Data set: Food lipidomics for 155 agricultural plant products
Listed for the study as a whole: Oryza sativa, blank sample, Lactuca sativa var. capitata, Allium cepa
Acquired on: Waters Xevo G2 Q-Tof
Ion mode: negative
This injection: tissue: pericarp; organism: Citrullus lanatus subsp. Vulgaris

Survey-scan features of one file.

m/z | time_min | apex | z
221.842 | 11.19 | 3.1e2 | -
137.007 | 11.20 | 1.8e2 | -
139.010 | 11.20 | 2.6e2 | -
669.444 | 11.20 | 2.5e2 | -
123.057 | 11.21 | 5.0e2 | -
320.714 | 11.21 | 4.6e2 | -
142.881 | 11.21 | 3.5e2 | -
107.023 | 11.21 | 1.8e2 | -
109.039 | 11.22 | 6.4e2 | -
322.715 | 11.22 | 4.4e2 | -
243.900 | 11.22 | 2.6e2 | -
147.058 | 11.22 | 1.8e2 | -
671.470 | 11.22 | 4.0e2 | -
257.820 | 11.22 | 2.4e2 | -
320.720 | 11.22 | 4.2e2 | -
121.041 | 11.22 | 1.8e2 | -
669.456 | 11.23 | 2.9e2 | -
324.713 | 11.23 | 2.5e2 | -
430.625 | 11.23 | 1.7e2 | -
695.467 | 11.24 | 1.8e2 | -
318.719 | 11.24 | 1.7e2 | 2
137.008 | 11.24 | 2.8e2 | -
219.846 | 11.25 | 5.5e2 | -
243.900 | 11.25 | 3.1e2 | -
142.884 | 11.25 | 3.1e2 | -
299.202 | 11.26 | 5.9e2 | -
137.036 | 11.26 | 3.1e2 | -
195.816 | 11.26 | 2.2e2 | -
123.054 | 11.26 | 2.5e2 | -
320.714 | 11.27 | 6.5e2 | -
204.943 | 11.27 | 2.1e2 | -
187.946 | 11.28 | 2.4e2 | -
300.209 | 11.28 | 2.4e2 | -
199.809 | 11.28 | 2.0e2 | -
162.893 | 11.29 | 1.8e2 | -
195.807 | 11.29 | 5.7e2 | -
669.443 | 11.29 | 3.6e2 | -
122.035 | 11.30 | 2.0e2 | -
144.881 | 11.31 | 3.6e2 | -
124.054 | 11.31 | 3.4e2 | -
